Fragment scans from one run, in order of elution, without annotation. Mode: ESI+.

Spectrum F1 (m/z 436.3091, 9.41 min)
111.1193 29
124.0643 33
130.9841 31
136.0876 27
145.1040 30
155.0732 28
159.1160 46
172.0926 29
177.1264 31
183.1123 33
210.1173 30
224.1491 30
227.9796 27
231.2186 30
273.2588 29
283.3221 40
301.1662 28
307.2097 28
321.1939 28
337.3073 28
342.4037 30
365.1735 29
365.3187 100
366.3545 33
367.2951 29
370.2573 40
405.3795 28
417.3576 30

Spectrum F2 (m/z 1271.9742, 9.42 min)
439.3196 100
440.3229 21
441.3268 3
457.3306 10
458.3318 4
855.6478 32
856.6525 17
857.6558 7

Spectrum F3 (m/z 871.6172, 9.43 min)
122.0730 5
131.0824 6
148.0926 5
156.1088 5
223.0277 5
228.1485 4
255.0912 5
262.1198 4
364.3154 4
412.3105 5
431.3299 5
436.3086 4
437.3403 6
439.3159 7
440.3201 5
441.3201 7
448.8826 6
451.3194 7
452.3281 6
452.5334 5
453.3314 13
455.2943 100
456.2963 23
457.2943 28
458.3654 5
559.2513 5
748.5082 4
869.5237 5

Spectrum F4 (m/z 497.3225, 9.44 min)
186.0955 2
222.8047 1
226.9520 3
270.3119 2
281.1826 1
343.2201 6
344.2318 2
355.7163 2
358.4431 2
365.3159 3
425.3239 1
427.3028 2
436.3109 7
436.8092 2
440.3278 2
445.3263 5
446.3222 2
456.3094 2
456.8409 2
459.3278 4
473.2940 2
477.3811 1
494.3178 2
494.5657 58
495.3277 2
495.3979 9
495.5701 26
497.3250 100

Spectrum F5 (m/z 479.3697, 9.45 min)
157.1028 6
159.1172 4
213.1347 4
225.0534 4
228.1410 4
241.0917 4
259.0866 4
277.1455 4
350.3090 4
365.3163 7
366.3200 5
427.3102 9
434.1327 4
436.3138 5
436.8115 8
437.8092 6
439.3183 100
440.3214 34
445.8094 6
455.2891 11
457.3297 18
458.3345 7
459.3330 7
473.2914 6
474.3080 6
477.3194 10
477.3500 8
479.3717 12

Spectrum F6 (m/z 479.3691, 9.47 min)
107.0846 6
127.9769 5
156.1463 6
168.0638 5
213.0798 5
219.0155 5
265.7707 5
291.1114 5
307.2281 5
335.2425 5
353.2567 6
365.3196 6
377.2671 14
421.3072 5
428.3116 8
436.3115 8
436.8142 7
437.3055 6
439.0238 5
439.3181 100
440.3232 19
448.2844 5
455.2688 5
457.3304 19
458.3362 8
462.3643 5
477.3218 6
479.3750 51

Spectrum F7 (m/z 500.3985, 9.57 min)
44.9451 10
158.9615 12
169.0905 8
171.1231 8
200.9051 10
207.0933 8
211.0536 10
216.9876 8
226.9527 45
227.9541 9
281.7971 10
293.2170 9
294.9406 11
302.1832 9
334.8925 10
343.2218 16
362.9360 13
401.3431 9
436.3118 11
438.2939 10
441.8094 10
448.2545 8
453.8596 10
463.3430 8
478.8033 12
497.3206 19
498.3315 30
500.3991 100

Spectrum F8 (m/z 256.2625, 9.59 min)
55.8931 4
97.0984 4
109.0998 5
123.1222 7
131.0845 6
156.8829 5
180.0096 6
189.0829 5
199.1117 5
205.1530 6
209.1175 7
214.8785 6
231.0527 5
233.0563 5
235.9244 6
237.1581 6
238.1675 5
239.2623 4
254.1158 6
256.2635 100

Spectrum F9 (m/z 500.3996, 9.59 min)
119.0809 10
143.0853 8
158.9658 15
161.1243 9
205.0789 9
211.0706 8
226.9481 26
267.0955 10
306.8961 8
329.2449 9
337.1978 8
343.2383 14
344.2312 11
362.9299 14
373.2893 8
401.2827 9
439.3170 9
442.4490 10
446.8180 8
446.8558 8
456.8829 8
463.3590 13
465.1521 13
489.8537 10
497.3222 61
498.3253 33
498.8274 9
500.3972 100

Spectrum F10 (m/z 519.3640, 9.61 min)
182.0532 4
208.0724 6
270.2835 4
286.7740 4
303.2361 4
304.2366 5
339.9782 5
349.1628 4
361.1996 6
364.1787 5
375.2484 6
376.2518 14
382.8271 5
391.2517 4
405.2553 8
417.2658 22
418.2673 12
421.1884 4
442.1108 4
446.3309 9
447.8881 4
455.7910 5
475.2979 5
479.2522 5
501.3524 9
516.5006 5
517.3543 14
519.3668 100

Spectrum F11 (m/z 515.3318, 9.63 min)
109.0252 43
168.0440 44
193.1971 43
205.0337 71
209.0949 45
219.2010 43
225.0790 47
226.9473 71
237.1095 46
239.0904 48
256.1509 47
308.8768 48
311.2530 60
342.0512 52
363.0856 50
375.2362 47
376.2568 89
382.2220 44
401.2595 44
405.2514 70
416.3538 51
417.2634 100
440.3215 46
471.3549 50
472.8382 54
498.8289 52
501.3510 55
512.4100 74

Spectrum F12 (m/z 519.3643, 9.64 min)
120.1454 3
167.0648 3
181.0402 5
193.8281 3
197.1424 3
219.1008 7
249.1098 4
269.0640 3
293.1724 3
307.2310 2
318.2511 3
375.2516 5
376.2582 8
377.2523 5
387.2459 3
391.2451 4
393.2680 2
405.2607 8
416.2582 4
417.2605 20
418.2670 7
419.2825 4
485.3612 2
490.9162 3
501.3577 6
502.3629 3
517.3633 8
519.3645 100

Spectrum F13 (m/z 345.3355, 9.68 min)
76.0043 71
113.1318 53
129.1294 72
135.1116 88
170.1889 62
182.7916 68
183.2089 60
187.8883 93
192.1408 53
211.2348 72
219.1115 69
259.9673 100
288.9338 71
295.2060 65
299.2034 84
301.2070 59
304.2336 54
320.9150 82
343.1474 56
343.1764 60

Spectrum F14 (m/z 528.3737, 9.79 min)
105.0671 17
122.0680 16
133.0858 17
161.0812 23
171.0107 16
187.0710 21
256.1278 16
270.2687 17
279.1231 24
301.2282 16
340.9283 19
350.1404 18
353.1973 20
382.2830 20
393.3358 19
395.2745 19
397.2336 16
419.2776 16
430.9731 20
449.9783 22
467.3445 22
471.4052 19
480.5238 21
486.9763 17
487.9299 16
515.3563 16
525.3629 33
528.3752 100

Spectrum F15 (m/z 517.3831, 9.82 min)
107.0821 3
122.0638 4
151.0961 4
160.0924 4
173.0940 4
177.0706 4
204.0993 5
218.0202 3
221.8989 4
361.1944 4
365.3140 4
368.9254 5
403.3220 4
403.3860 4
408.3259 3
425.3309 4
441.2853 3
448.2110 4
453.3433 3
459.2677 3
469.3288 6
473.2522 4
473.3214 4
474.8772 4
499.3698 5
515.3579 10
515.3737 6
517.3843 100

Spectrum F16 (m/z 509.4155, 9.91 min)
61.0483 4
183.1072 3
200.0453 4
224.0868 4
236.8364 4
239.1670 3
251.0318 4
272.2105 4
288.2314 4
313.3277 4
331.1981 4
367.2821 6
368.2834 4
379.2791 20
380.2803 4
411.3391 4
419.2743 3
438.7852 4
441.3346 9
442.3363 6
444.3434 3
444.8580 4
445.3343 5
481.4282 4
491.4026 9
506.3520 8
507.3659 10
509.4183 100

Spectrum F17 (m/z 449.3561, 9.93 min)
164.0911 10
177.1241 23
178.1246 9
187.1473 9
188.9815 8
203.1451 10
217.2011 10
242.9285 10
243.1289 9
243.9380 13
289.2151 9
295.0698 8
307.2255 10
308.2291 9
319.2245 45
319.2633 8
382.2986 8
385.3518 10
408.3876 9
429.3261 10
429.3687 11
430.3793 11
431.3447 10
432.3466 11
447.3203 14
447.3794 14
447.4740 11
449.3584 100

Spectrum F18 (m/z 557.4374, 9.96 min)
161.1091 10
162.0553 11
178.1265 8
219.0325 8
224.1492 7
230.1455 8
243.0609 8
245.0415 9
246.0707 9
260.1637 7
286.8441 8
388.2920 8
392.3106 9
395.3203 8
414.1182 8
425.8857 7
466.4234 8
487.3069 9
487.3766 8
491.4715 9
492.3456 8
493.8836 8
517.3260 9
541.3822 8
554.4736 8
555.3400 14
555.4764 8
557.4384 100

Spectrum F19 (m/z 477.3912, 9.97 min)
57.9457 62
92.9197 76
103.0511 78
137.0599 67
177.0284 78
184.8835 54
185.0811 56
195.1408 62
207.1018 57
228.2803 57
237.2223 65
266.2211 57
277.2213 62
292.2493 62
297.1386 58
304.6893 71
345.8117 78
361.2818 65
373.2161 67
389.1985 56
435.3188 60
437.3435 58
438.0681 60
438.3430 100
439.3187 89
456.3511 56
475.3181 54
475.3582 64

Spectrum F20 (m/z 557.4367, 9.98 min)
121.0325 8
172.8819 7
176.1528 7
179.1078 7
189.0881 9
219.2120 8
245.0349 6
249.1082 6
261.1145 7
288.9070 7
299.1590 7
311.3116 9
352.3523 8
357.1770 8
361.1981 6
364.3065 7
373.1695 8
422.8839 7
456.3888 6
458.1380 6
461.3045 7
514.9857 8
537.3093 9
537.7523 9
554.3806 14
555.3370 10
555.3933 13
557.4350 100

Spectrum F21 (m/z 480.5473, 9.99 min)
125.0638 8
127.0706 7
177.0574 6
206.2003 7
224.0983 7
256.2984 7
270.2760 7
352.8157 8
375.3180 7
385.3399 7
405.8000 7
415.8043 8
439.3128 12
441.2768 7
441.3316 12
442.3452 9
447.3854 8
455.3405 5
475.3023 6
476.2661 7
477.3895 5
478.3533 8
478.5318 7
480.5469 100

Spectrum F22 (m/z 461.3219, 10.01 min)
125.0616 10
140.0515 8
159.0766 8
166.0600 9
167.0695 11
198.1324 9
202.9238 9
214.0766 13
226.9481 8
237.1699 9
243.0947 9
298.7151 9
305.2903 11
310.1643 9
349.7010 9
362.3565 8
405.7398 8
415.0294 11
415.2782 10
421.3340 9
422.2953 9
423.2646 8
426.3494 9
441.3166 10
458.3297 13
459.2676 16
459.3439 18
461.3207 100

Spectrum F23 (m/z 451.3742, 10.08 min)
59.9829 4
119.0893 5
141.0519 4
154.1128 5
160.0847 5
193.7829 5
207.8985 4
213.1107 6
226.9526 6
228.2407 6
236.2297 4
255.2110 4
309.2009 4
320.2274 4
321.3254 5
338.3493 5
387.2330 5
413.1944 4
413.2652 21
413.3351 6
419.3547 5
422.3435 4
435.4426 5
448.3750 4
449.2183 5
449.2942 4
449.3600 12
451.3733 100

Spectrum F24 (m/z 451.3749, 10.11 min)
140.0681 8
147.9930 8
163.1517 11
169.0514 10
175.1084 10
177.0205 7
181.1301 10
211.1457 9
244.9138 8
270.2861 7
271.2053 8
280.0319 8
300.7140 8
310.2103 9
318.6628 8
324.3944 8
338.3430 12
342.2713 9
371.3305 7
412.9120 11
413.2689 29
413.3651 9
431.3465 10
448.3484 10
449.0124 8
449.2824 13
449.3591 15
451.3763 100

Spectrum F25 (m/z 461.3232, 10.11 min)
105.0733 4
122.0572 13
139.0712 4
144.9435 4
145.1089 6
146.8523 5
196.9718 4
210.0020 4
212.1128 4
239.7547 4
271.1343 4
279.0502 4
309.1280 5
337.3805 5
360.1855 5
360.3241 24
361.3305 22
361.3650 4
372.3668 4
406.0933 5
413.3648 4
415.2848 11
422.3046 4
423.3167 6
424.3250 4
441.3278 4
459.4815 5
461.3232 100

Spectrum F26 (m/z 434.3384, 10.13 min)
91.0531 7
99.0567 8
100.0754 12
149.0218 7
184.8853 12
209.1986 6
227.9622 6
236.1329 7
282.3121 7
326.8519 6
360.3111 7
360.3527 10
363.2678 7
366.2785 7
372.2180 7
383.0981 6
390.2289 6
393.3214 7
393.3649 7
396.3280 8
411.4665 8
413.8398 9
428.1407 9
431.3466 25
432.2885 7
432.3556 29
432.7698 7
434.3394 100

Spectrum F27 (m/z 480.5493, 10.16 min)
102.9382 7
167.0418 7
184.0432 7
193.0643 8
217.0462 7
228.2356 7
228.2807 7
257.2670 7
285.1214 6
329.1732 7
365.3152 6
366.8766 8
391.4603 7
393.3066 6
394.2591 8
413.2662 11
435.3280 7
436.2878 6
438.2981 6
438.3356 6
441.4707 7
443.3294 6
457.3262 6
459.8409 9
477.2977 6
477.3355 16
477.3847 7
480.5491 100

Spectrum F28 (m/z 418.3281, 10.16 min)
95.0870 6
119.0051 5
145.0181 6
168.0078 5
170.0106 5
175.1141 7
208.2208 7
217.2193 8
226.9505 5
260.1353 6
273.7927 7
288.2892 6
315.2248 7
316.2344 6
321.3138 6
331.3506 5
353.7859 6
361.3362 6
382.9460 5
385.3373 7
388.3673 6
398.3741 6
399.3281 11
400.3111 5
403.3313 6
406.2425 7
416.2198 8
418.3296 100

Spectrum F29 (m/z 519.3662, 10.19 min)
71.0727 23
168.8940 20
177.0448 17
179.1139 17
207.0365 26
219.0950 19
226.9514 19
249.1344 18
268.2958 19
270.3177 30
288.2523 18
310.7548 18
337.8605 19
348.1521 18
350.8870 18
361.1807 17
361.3169 20
423.0984 18
451.3684 29
457.3223 19
481.3271 31
485.2930 18
489.3617 23
517.2478 20
517.3267 22
517.3838 100
517.5267 25
519.3597 55

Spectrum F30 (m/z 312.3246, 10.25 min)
69.0152 3
84.9408 3
108.9500 3
115.9629 3
156.0014 3
158.9687 3
161.0609 3
166.0575 3
170.9976 3
182.9829 3
201.0963 3
211.1281 3
220.0733 3
221.0221 3
223.0388 3
225.0199 3
235.1207 3
238.1825 3
241.1343 3
245.1627 5
253.1423 3
280.2015 4
285.8872 3
293.2365 3
309.9015 3
310.1328 3
310.3204 3
312.3251 100

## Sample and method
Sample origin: Cyanobacteria
Acquired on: maXis
Preparation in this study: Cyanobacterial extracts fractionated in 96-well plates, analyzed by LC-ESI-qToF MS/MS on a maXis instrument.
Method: LC-ESI-qToF MS/MS, maXis
Dataset: Cyanobacteria
